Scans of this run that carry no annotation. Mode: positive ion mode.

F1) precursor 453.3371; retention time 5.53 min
strong (>30%): 95.0860 109.1015 119.0858 175.1482 189.1639 215.1792 217.1588 407.3310 435.3270 453.3380

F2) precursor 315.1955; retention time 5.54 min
strong (>30%): 185.0962 213.0912 283.1693 315.1956
medium (5-30%): 173.0961 187.0754 201.0912 231.1012 269.1899 284.1722

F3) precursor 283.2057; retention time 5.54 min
strong (>30%): 161.0962 187.1118 199.1119 213.1274 227.1430 283.2056
medium (5-30%): 69.0705 83.0861 159.0805 201.1274

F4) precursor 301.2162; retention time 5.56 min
strong (>30%): 187.1120 301.2165
medium (5-30%): 59.0499 123.1171 155.0856 165.0911 205.1225 213.1275 243.1747 283.2056

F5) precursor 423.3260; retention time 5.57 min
strong (>30%): 81.0704 95.0860 107.0859 109.1015 119.0858 121.1014 133.1013 135.1169 147.1168 159.1168

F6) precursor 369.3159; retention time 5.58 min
strong (>30%): 81.0704 95.0860 107.0859 109.1016 121.1015 135.1170 147.1169 149.1326 161.1326 163.1482

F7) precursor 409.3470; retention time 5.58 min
strong (>30%): 81.0705 95.0861 107.0860 109.1017 121.1015 135.1170 161.1328 187.1484 189.1640 201.1640

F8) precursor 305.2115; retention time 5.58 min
strong (>30%): 71.0498 245.1903 259.2059 287.2008 305.2112
medium (5-30%): 105.0703 123.1169 175.1119 175.1480 288.2043

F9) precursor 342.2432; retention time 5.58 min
strong (>30%): 204.1021 342.2430
medium (5-30%): 123.1171 194.1178 205.1057 220.1334
weak (<5%): 81.0704 93.0705 107.0860 149.1328

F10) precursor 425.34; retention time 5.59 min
strong (>30%): 81.0705 95.0861 107.0860 109.1016 121.1014 133.1015 135.1169 137.1327 161.1327 189.1638

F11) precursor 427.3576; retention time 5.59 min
strong (>30%): 81.0704 95.0859 107.0858 109.1015 121.1015 135.1169 137.1325 147.1169 161.1324 201.1638

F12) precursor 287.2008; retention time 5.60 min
strong (>30%): 259.2055 287.2004
medium (5-30%): 69.0705 71.0498 131.0856 175.1118 203.1067 203.1432 219.1379 231.1375

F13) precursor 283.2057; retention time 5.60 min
strong (>30%): 159.0805 161.0962 187.1119 199.1118 213.1276 283.2057
medium (5-30%): 69.0706 83.0861 201.1274 227.1431

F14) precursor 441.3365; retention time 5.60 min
strong (>30%): 81.0704 95.0860 107.0859 109.1016 121.1015 133.1013 135.1170 147.1169 159.1170 423.3254

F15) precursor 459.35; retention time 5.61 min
strong (>30%): 81.0705 95.0497 95.0860 107.0860 109.1016 121.1015 123.1172 135.1169 147.1170 191.1797

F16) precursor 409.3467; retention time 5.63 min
strong (>30%): 81.0704 95.0860 107.0859 109.1015 119.0858 121.1014 133.1014 135.1170 147.1170 187.1485

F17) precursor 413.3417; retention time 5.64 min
strong (>30%): 64.0741 95.0860 107.0860 109.1016 121.1014 133.1015 135.1171 147.1167 161.1325 163.1479

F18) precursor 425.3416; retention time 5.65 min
strong (>30%): 81.0704 95.0860 107.0858 109.1015 121.1015 133.1012 135.1170 147.1167 161.1326 189.1640

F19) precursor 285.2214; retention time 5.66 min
strong (>30%): 147.1169 189.1275 201.1274 285.2213
medium (5-30%): 123.1172 147.0806 149.0961 161.0961 175.1118 215.1431

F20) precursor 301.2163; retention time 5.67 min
strong (>30%): 175.1118 189.1275 215.1431 301.2161
medium (5-30%): 173.0963 187.1115 201.1275 203.1428 241.1584 283.2057

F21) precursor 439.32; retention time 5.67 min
strong (>30%): 81.0704 95.0859 107.0859 109.1015 121.1014 123.1170 135.1169 137.1325
medium (5-30%): 133.1012 189.1637

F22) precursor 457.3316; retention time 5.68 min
strong (>30%): 81.0705 95.0860 107.0860 109.1016 119.0857 121.1015 133.1012 135.1169 177.1640 187.1482

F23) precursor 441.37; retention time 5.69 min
strong (>30%): 81.0704 95.0860 107.0859 109.1015 121.1014 123.1170 135.1170 137.1326 138.1359
medium (5-30%): 96.0894

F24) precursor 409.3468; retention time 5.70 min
strong (>30%): 81.0704 95.0860 107.0859 109.1015 121.1014 123.1170 135.1170 137.1326 161.1325 187.1483

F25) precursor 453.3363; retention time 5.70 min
strong (>30%): 81.0705 95.0860 107.0860 109.1017 121.1016 123.1171 137.1326 187.1482 201.1641
medium (5-30%): 189.1639

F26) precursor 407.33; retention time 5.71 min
strong (>30%): 81.0705 95.0861 107.0860 109.1016 121.1015 131.0858 133.1013 187.1482 189.1639 201.1639

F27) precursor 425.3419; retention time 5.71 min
strong (>30%): 81.0704 95.0860 107.0859 109.1016 119.0858 121.1014 133.1013 135.1171 147.1169 161.1327

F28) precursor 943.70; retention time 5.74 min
strong (>30%): 471.3474 472.3508
medium (5-30%): 175.1483 189.1640 217.1589 235.1694 236.1728 425.3417 426.3450 473.3539

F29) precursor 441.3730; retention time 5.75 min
strong (>30%): 81.0707 95.0862 109.1018 123.1175 137.1329
medium (5-30%): 107.0862 121.1018 135.1175 147.1172 187.1487

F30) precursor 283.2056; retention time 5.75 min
strong (>30%): 83.0863 171.0809 213.1280 241.1594
medium (5-30%): 55.0551 185.0967 214.1313 227.1438 251.1551 283.2060

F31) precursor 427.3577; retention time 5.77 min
strong (>30%): 81.0705 95.0860 107.0860 109.1016 121.1016 135.1171 161.1328 189.1642 191.1797 201.1641

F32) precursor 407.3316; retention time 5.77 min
strong (>30%): 81.0706 95.0861 107.0860 109.1016 121.1016 147.1170 149.1328 163.1484 187.1484 407.3314

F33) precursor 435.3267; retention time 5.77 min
strong (>30%): 95.0861 107.0860 119.0859 121.1016 133.1015 163.1484 175.1485 177.1641 201.1642 435.3266

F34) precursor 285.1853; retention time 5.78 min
strong (>30%): 197.0964 285.1853
medium (5-30%): 69.0706 83.0862 155.0858 189.0913 201.1278 211.1120 217.1226 243.1748

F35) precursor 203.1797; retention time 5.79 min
strong (>30%): 95.0860 105.0702 109.1015 119.0858 133.1013 147.1169 161.1326 203.1796
medium (5-30%): 81.0704 107.0859

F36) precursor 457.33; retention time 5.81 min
strong (>30%): 81.0706 95.0861 107.0861 109.1016 119.0858 121.1017 159.1170 187.1482 439.3199 457.3268

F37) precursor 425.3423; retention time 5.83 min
strong (>30%): 81.0706 95.0862 107.0861 109.1017 119.0860 121.1016 133.1016 135.1172 147.1173 189.1644

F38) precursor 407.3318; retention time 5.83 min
strong (>30%): 69.0706 81.0705 95.0861 107.0860 109.1016 119.0858 121.1015 133.1015 187.1483 201.1642

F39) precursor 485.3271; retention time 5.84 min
strong (>30%): 467.3166
medium (5-30%): 95.0861 173.1329 175.1483 187.1485 189.1639 381.2435 421.3109 468.3198 485.3244

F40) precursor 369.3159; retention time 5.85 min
strong (>30%): 81.0705 95.0861 107.0860 109.1017 119.0859 121.1016 135.1171 147.1171 161.1327 191.1799

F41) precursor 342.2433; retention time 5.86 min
strong (>30%): 204.1022 342.2431
medium (5-30%): 123.1172 205.1057 220.1335
weak (<5%): 81.0705 93.0703 107.0860 149.1327 194.1179

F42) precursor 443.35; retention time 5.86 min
strong (>30%): 95.0860 109.1015 121.1014 135.1170 175.1482 177.1639 217.1588 231.1743 425.3415 443.3521

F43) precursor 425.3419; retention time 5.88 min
strong (>30%): 81.0706 95.0861 107.0860 109.1017 121.1015 133.1013 135.1171 147.1172 161.1328 425.3418

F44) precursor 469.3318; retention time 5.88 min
strong (>30%): 95.0860 107.0859 119.0859 121.1015 173.1327 175.1484 187.1484 269.1902 395.2950 423.3270

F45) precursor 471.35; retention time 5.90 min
strong (>30%): 95.0859 109.1015 119.0856 121.1014 135.1168 163.1479 175.1481 187.1481 189.1638 425.3417

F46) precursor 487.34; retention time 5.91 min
strong (>30%): 95.0859 109.1014 121.1013 423.3258 441.3360
medium (5-30%): 107.0858 135.1169 175.1478 203.1432 287.2004

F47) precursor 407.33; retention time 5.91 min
strong (>30%): 81.0704 95.0860 107.0859 109.1016 119.0858 121.1014 135.1169 147.1169 149.1326 187.1481

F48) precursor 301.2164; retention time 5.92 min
strong (>30%): 133.0649 147.0806 175.1118 189.1275
medium (5-30%): 95.0859 165.0912 175.0759 201.1275 215.1432 241.1586

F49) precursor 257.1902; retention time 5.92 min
strong (>30%): 83.0861 175.1118 189.1275 201.1275 215.1431 257.1901
medium (5-30%): 133.0650 147.0805 149.0963 159.0806

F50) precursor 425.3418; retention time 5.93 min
strong (>30%): 81.0704 95.0860 107.0859 109.1015 121.1014 135.1169 147.1169 149.1325 161.1325 191.1794

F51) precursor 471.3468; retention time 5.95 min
strong (>30%): 95.0861 107.0859 109.1015 119.0859 121.1013 175.1484 187.1482 189.1642 201.1637 205.1590

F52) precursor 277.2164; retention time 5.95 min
strong (>30%): 67.0549 69.0705 79.0548 81.0341 81.0705 93.0704 95.0496 95.0860 107.0859 277.2167

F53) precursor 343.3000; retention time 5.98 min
strong (>30%): 81.0705 95.0861 107.0860 109.1016 121.1015 123.1171 135.1171 137.1327 149.1328
medium (5-30%): 325.2890

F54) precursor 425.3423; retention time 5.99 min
strong (>30%): 95.0860 107.0859 109.1016 119.0858 121.1014 123.1171 133.1013 135.1169 147.1169 161.1326

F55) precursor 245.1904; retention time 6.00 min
strong (>30%): 245.1904
medium (5-30%): 97.0653 109.1017 111.1173 123.1172 149.0964 161.0965 163.1120 187.1484 189.1277

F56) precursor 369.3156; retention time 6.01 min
strong (>30%): 81.0704 95.0860 107.0859 109.1015 121.1014 133.1013 135.1170 147.1169 161.1325 163.1483

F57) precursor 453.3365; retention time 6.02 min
strong (>30%): 95.0860 107.0859 109.1016 121.1014 133.1014 135.1172 147.1168 187.1482 189.1636 201.1637

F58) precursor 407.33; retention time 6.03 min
strong (>30%): 81.0704 95.0860 107.0859 109.1014 119.0858 121.1014 133.1013 147.1170 161.1324 187.1483

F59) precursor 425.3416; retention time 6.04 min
strong (>30%): 81.0704 95.0859 107.0858 109.1015 121.1014 123.1170 133.1013 135.1169 161.1325 191.1794

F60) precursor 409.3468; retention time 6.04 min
strong (>30%): 81.0704 95.0860 107.0859 109.1015 121.1014 135.1169 137.1326 147.1169 149.1326 189.1636

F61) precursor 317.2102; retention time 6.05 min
strong (>30%): 69.0704 81.0704 95.0860 107.0858 121.1014 123.1170 165.0912 187.0753 239.1429 317.2083

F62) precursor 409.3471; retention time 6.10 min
strong (>30%): 81.0704 95.0859 107.0859 109.1015 121.1014 133.1013 135.1169 149.1325 161.1326 189.1640

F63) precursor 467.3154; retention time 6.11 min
strong (>30%): 95.0860 133.1014 159.1170 173.1325 175.1482 189.1638 191.1433 213.1275 403.2991 467.3158

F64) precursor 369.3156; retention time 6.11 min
strong (>30%): 81.0704 95.0860 107.0859 109.1015 121.1014 133.1012 135.1169 147.1169 161.1326 163.1483

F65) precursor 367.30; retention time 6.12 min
strong (>30%): 147.1171 161.1328
medium (5-30%): 93.0704 95.0861 105.0704 107.0861 119.0860 121.1015 133.1015 135.1171

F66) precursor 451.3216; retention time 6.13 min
strong (>30%): 95.0861 109.1018 133.1015 175.1485 189.1642 215.1435 217.1591 405.3162 433.3112 451.3218

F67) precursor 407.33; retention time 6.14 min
strong (>30%): 81.0705 95.0861 107.0860 109.1016 119.0858 121.1016 133.1015 135.1171 187.1484 407.3307

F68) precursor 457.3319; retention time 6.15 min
strong (>30%): 95.0497
medium (5-30%): 81.0705 95.0861 107.0858 109.1016 121.1015 123.1171 133.1015 135.1171 439.3175

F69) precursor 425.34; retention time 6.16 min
strong (>30%): 69.0706 81.0705 95.0861 107.0860 109.1016 119.0859 121.1015 133.1015 135.1171 161.1327

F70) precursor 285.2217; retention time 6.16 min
strong (>30%): 175.1118 189.1275 201.1275
medium (5-30%): 69.0705 97.1016 187.1119 203.1432 215.1431 229.1586 285.2209

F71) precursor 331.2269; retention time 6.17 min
strong (>30%): 147.0805 149.0962 175.1118 189.1275
medium (5-30%): 109.1015 121.0650 133.0650 159.0804 201.1274 229.1587

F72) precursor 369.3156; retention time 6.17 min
strong (>30%): 81.0705 95.0860 107.0859 109.1015 119.0859 121.1014 135.1170 147.1170 161.1326 341.2087

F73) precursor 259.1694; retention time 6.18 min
strong (>30%): 123.1171 171.0805 259.1694
medium (5-30%): 83.0861 121.0287 163.0754 175.0754 185.0962 199.1119 241.1588

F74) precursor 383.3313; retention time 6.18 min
strong (>30%): 81.0705 95.0860 107.0860 109.1016 119.0859 121.1016 135.1171 149.1327 161.1327 191.1797

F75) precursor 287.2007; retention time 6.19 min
strong (>30%): 123.1170 147.0804 149.0597 149.0960 269.1899 287.2003
medium (5-30%): 69.0704 163.1116 173.0961 185.0961

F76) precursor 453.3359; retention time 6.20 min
strong (>30%): 81.0705 95.0861 107.0860 109.1016 119.0858 121.1015 135.1170 137.1326 189.1642 453.3378

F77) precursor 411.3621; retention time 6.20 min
strong (>30%): 95.0860 133.1015 189.1640
medium (5-30%): 107.0859 109.1016 119.0858 121.1015 135.1170 147.1170 203.1796

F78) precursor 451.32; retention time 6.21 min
strong (>30%): 81.0704 95.0860 107.0859 109.1015 119.0857 121.1014 133.1013 135.1169 189.1637 203.1795

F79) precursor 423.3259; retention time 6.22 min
strong (>30%): 81.0704 95.0859 107.0858 109.1014 119.0857 121.1014 133.1013 135.1169 147.1168 199.1481

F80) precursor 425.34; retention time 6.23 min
strong (>30%): 81.0704 95.0859 107.0858 109.1015 119.0857 121.1014 133.1012 135.1169 147.1169 161.1324

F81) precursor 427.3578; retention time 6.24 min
strong (>30%): 81.0705 95.0860 107.0859 109.1015 121.1014 133.1013 135.1170 151.1120 161.1326 189.1639

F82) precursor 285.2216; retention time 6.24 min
strong (>30%): 147.0805 175.1119 187.1119 189.1275 201.1276 215.1432 285.2211
medium (5-30%): 69.0706 97.1016 229.1588

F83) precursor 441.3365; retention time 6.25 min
strong (>30%): 81.0704 95.0860 107.0859 109.1014 119.0857 121.1013 133.1013 135.1169 147.1171 189.1640

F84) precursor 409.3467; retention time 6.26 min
strong (>30%): 81.0705 95.0860 107.0860 109.1016 119.0858 121.1015 135.1170 137.1326 147.1170 201.1639

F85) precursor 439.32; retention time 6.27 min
strong (>30%): 81.0704 95.0860 107.0859 109.1015 119.0859 121.1014 123.1171 133.1013 135.1170 147.1168

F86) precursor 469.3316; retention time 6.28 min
strong (>30%): 81.0706 95.0862 109.1017 121.1015 123.1173 137.1328 163.1484 175.1487 187.1486 189.1639

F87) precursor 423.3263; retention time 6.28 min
strong (>30%): 81.0706 95.0861 107.0861 109.1017 119.0860 121.1016 133.1015 135.1171 187.1486 423.3246

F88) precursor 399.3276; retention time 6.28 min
strong (>30%): 81.0706 95.0861 107.0860 109.1017 121.1016 135.1171 147.1171 149.1328 191.1798
medium (5-30%): 133.1015

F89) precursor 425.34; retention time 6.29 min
strong (>30%): 81.0705 95.0860 107.0859 109.1015 121.1014 123.1171 135.1169 149.1325 161.1326 189.1639

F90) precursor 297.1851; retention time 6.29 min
strong (>30%): 297.1850
medium (5-30%): 55.0550 83.0861 123.1170 159.0441 185.0962 201.0910 209.0961 223.1118 237.1272

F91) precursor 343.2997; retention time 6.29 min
strong (>30%): 81.0704 95.0860 107.0858 109.1015 121.1014 123.1171 135.1169 137.1326 147.1169 149.1325

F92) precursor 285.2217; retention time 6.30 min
strong (>30%): 189.1276 201.1277
medium (5-30%): 69.0706 97.1017 159.0806 175.1120 187.1120 215.1432 229.1589 285.2218

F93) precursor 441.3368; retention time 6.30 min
strong (>30%): 81.0705 95.0860 109.1016 423.3250
medium (5-30%): 107.0859 121.1014 123.1172 135.1169 137.1326 175.1482

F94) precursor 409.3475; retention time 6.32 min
strong (>30%): 81.0706 95.0861 107.0860 109.1017 121.1016 135.1172 147.1172 149.1327 163.1483 409.3474

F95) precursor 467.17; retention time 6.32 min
strong (>30%): 421.1287 467.1707
medium (5-30%): 234.0889 263.0943 422.1322 435.1440
weak (<5%): 81.0706 233.0814 427.1419 445.1524

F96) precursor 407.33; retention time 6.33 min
strong (>30%): 81.0704 95.0860 107.0859 109.1016 119.0858 121.1014 147.1170 187.1482 389.3207 407.3308

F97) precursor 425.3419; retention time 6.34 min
strong (>30%): 95.0861 105.0703 107.0860 109.1016 119.0859 121.1015 135.1171 175.1484 189.1640 191.1797

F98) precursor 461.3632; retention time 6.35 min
strong (>30%): 81.0705 95.0861 107.0860 109.1016 121.1015 135.1171 189.1641 191.1797 285.2578 443.3525

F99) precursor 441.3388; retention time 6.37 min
strong (>30%): 81.0708 95.0864 109.1020 121.1020 123.1176 135.1176 137.1332 187.1491
medium (5-30%): 133.1020 191.1803

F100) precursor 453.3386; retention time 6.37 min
strong (>30%): 105.0705 119.0861 175.1488 189.1644
medium (5-30%): 64.0796 95.0862 121.1017 135.1170 147.1176 213.1644

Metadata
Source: Euphorbiaceae
Instrument: Q-Exactive Plus
Preparation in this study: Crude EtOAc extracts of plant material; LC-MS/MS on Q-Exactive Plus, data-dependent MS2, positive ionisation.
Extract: ethyl acetate
Material: plant crude extract
Setting: New Caledonia
Method: Q-Exactive Plus, ddMS2, positive mode
Dataset: New Caledonian Euphorbiaceae part2
